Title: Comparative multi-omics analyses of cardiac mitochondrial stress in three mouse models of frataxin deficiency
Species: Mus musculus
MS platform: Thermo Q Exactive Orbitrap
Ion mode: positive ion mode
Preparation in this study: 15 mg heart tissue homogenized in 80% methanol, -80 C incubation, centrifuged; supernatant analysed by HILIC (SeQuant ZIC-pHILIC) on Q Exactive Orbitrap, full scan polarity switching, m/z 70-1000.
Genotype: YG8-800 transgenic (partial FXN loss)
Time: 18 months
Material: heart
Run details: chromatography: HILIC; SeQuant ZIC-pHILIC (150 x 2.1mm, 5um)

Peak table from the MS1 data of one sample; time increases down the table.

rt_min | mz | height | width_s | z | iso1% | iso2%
17.82 | 146.165 | 4.0e4 | 73 | - | - | -
17.84 | 393.297 | 7.2e4 | 97 | - | - | -
17.84 | 296.926 | 5.4e4 | 75 | - | - | -
17.84 | 338.936 | 4.6e4 | 74 | - | - | -
17.88 | 298.944 | 1.4e5 | 120 | - | - | -
17.88 | 374.903 | 1.3e5 | 85 | - | - | -
17.88 | 452.880 | 7.7e4 | 87 | 1 | 18 | -
17.88 | 339.970 | 7.0e4 | 104 | - | - | -
17.88 | 144.927 | 4.9e4 | 82 | - | - | -
17.88 | 476.852 | 4.0e4 | 86 | - | - | -
17.88 | 536.861 | 3.4e4 | 75 | - | - | -
17.88 | 404.908 | 3.1e4 | 65 | - | - | -
17.88 | 304.003 | 2.9e4 | 81 | - | - | -
17.88 | 316.080 | 2.7e4 | 90 | - | - | -
17.88 | 260.959 | 2.5e4 | 70 | - | - | -
17.91 | 168.946 | 9.2e4 | 69 | - | - | -
17.91 | 351.937 | 8.6e4 | 120 | - | - | -
17.91 | 234.917 | 4.3e4 | 69 | - | - | -
17.93 | 258.022 | 2.6e4 | 123 | - | - | -
17.95 | 107.967 | 2.9e4 | 100 | - | - | -
17.95 | 140.070 | 2.6e4 | 9 | - | - | -
17.98 | 203.061 | 2.0e5 | 133 | - | - | -
17.98 | 204.045 | 1.3e5 | 113 | - | - | -
17.98 | 222.001 | 8.4e4 | 146 | - | - | -
17.98 | 198.001 | 7.4e4 | 142 | - | - | -
17.98 | 264.011 | 6.2e4 | 153 | - | - | -
17.98 | 245.071 | 4.9e4 | 100 | - | - | -
17.98 | 186.995 | 4.8e4 | 75 | - | - | -
17.98 | 416.913 | 2.8e4 | 74 | - | - | -
17.98 | 210.956 | 2.7e4 | 70 | - | - | -
18.04 | 206.077 | 2.9e5 | 8 | - | - | -
18.04 | 225.072 | 1.2e5 | 8 | - | - | -
18.04 | 183.061 | 1.0e5 | 10 | - | - | -
18.04 | 166.051 | 6.0e4 | 12 | - | - | -
18.04 | 206.027 | 5.9e4 | 8 | - | - | -
18.04 | 247.004 | 5.1e4 | 8 | - | - | -
18.04 | 208.075 | 4.4e4 | 6 | - | - | -
18.04 | 262.982 | 2.8e4 | 10 | - | - | -
18.07 | 222.055 | 2.5e5 | 11 | 1 | 10 | -
18.07 | 241.049 | 1.2e5 | 10 | - | - | -
18.07 | 246.109 | 8.6e4 | 19 | - | - | -
18.07 | 199.039 | 6.9e4 | 11 | - | - | -
18.07 | 222.005 | 6.5e4 | 8 | - | - | -
18.07 | 266.088 | 5.3e4 | 21 | - | - | -
18.07 | 234.087 | 3.6e4 | 12 | - | - | -
18.07 | 240.027 | 2.5e4 | 8 | - | - | -
18.09 | 181.014 | 5.4e4 | 10 | - | - | -
18.11 | 98.071 | 1.2e5 | 15 | - | - | -
18.11 | 139.988 | 2.5e4 | 15 | - | - | -
18.13 | 199.001 | 3.2e5 | 26 | - | - | -
18.13 | 156.005 | 7.0e4 | 25 | - | - | -
18.13 | 175.001 | 5.0e4 | 26 | - | - | -
18.18 | 124.087 | 4.6e5 | 11 | - | - | -
18.18 | 211.096 | 7.0e4 | 418 | - | - | -
18.18 | 177.987 | 2.6e4 | 22 | - | - | -
18.20 | 123.058 | 2.6e4 | 7 | - | - | -
18.25 | 162.907 | 3.5e4 | 22 | - | - | -
18.27 | 140.995 | 2.5e4 | 26 | - | - | -
18.30 | 327.008 | 9.2e4 | 389 | - | - | -
18.30 | 349.074 | 3.5e4 | 38 | - | - | -
18.30 | 331.002 | 3.2e4 | 156 | - | - | -
18.34 | 329.005 | 8.1e4 | 456 | - | - | -
18.36 | 107.967 | 1.4e5 | 26 | - | - | -
18.36 | 294.206 | 2.6e4 | 142 | - | - | -
18.41 | 162.112 | 2.4e5 | 6 | - | - | -
18.41 | 235.913 | 1.2e5 | 10 | - | - | -
18.41 | 170.096 | 9.0e4 | 59 | 1 | 16 | -
18.41 | 204.123 | 8.5e4 | 7 | - | - | -
18.41 | 104.107 | 5.6e4 | 7 | - | - | -
18.41 | 237.911 | 2.8e4 | 8 | - | - | -
18.43 | 233.915 | 1.4e5 | 10 | - | - | -
18.43 | 160.133 | 1.1e5 | 5 | - | - | -
18.43 | 130.966 | 1.1e5 | 11 | - | - | -
18.43 | 229.154 | 7.5e4 | 5 | - | - | -
18.43 | 121.966 | 5.9e4 | 12 | - | - | -
18.43 | 132.965 | 4.6e4 | 11 | - | - | -
18.43 | 103.955 | 4.1e4 | 10 | - | - | -
18.43 | 463.146 | 3.3e4 | 39 | - | - | -
18.43 | 123.964 | 2.9e4 | 8 | - | - | -
18.43 | 399.144 | 2.5e4 | 23 | - | - | -
18.46 | 388.342 | 3.5e5 | 155 | - | - | -
18.46 | 279.159 | 4.5e4 | 66 | - | - | -
18.46 | 192.944 | 3.7e4 | 19 | - | - | -
18.50 | 180.159 | 4.6e5 | 293 | 1 | 10 | -
18.52 | 311.944 | 3.7e4 | 19 | - | - | -
18.55 | 142.948 | 3.3e5 | 26 | - | - | -
18.55 | 175.119 | 1.3e5 | 33 | - | - | -
18.55 | 462.146 | 8.3e4 | 61 | - | - | -
18.55 | 428.036 | 7.5e4 | 21 | - | - | -
18.55 | 432.887 | 4.9e4 | 16 | - | - | -
18.55 | 246.055 | 4.2e4 | 18 | - | - | -
18.55 | 261.121 | 2.7e4 | 25 | - | - | -
18.55 | 185.000 | 2.6e4 | 18 | - | - | -
18.55 | 331.944 | 2.6e4 | 12 | - | - | -
18.55 | 125.060 | 2.5e4 | 25 | - | - | -
18.55 | 240.995 | 2.5e4 | 21 | - | - | -
18.57 | 227.060 | 3.2e5 | 29 | 1 | 9 | -
18.57 | 203.060 | 2.2e5 | 26 | 1 | 8 | -
18.57 | 204.045 | 2.0e5 | 22 | - | - | -
18.57 | 164.930 | 1.5e5 | 26 | - | - | -
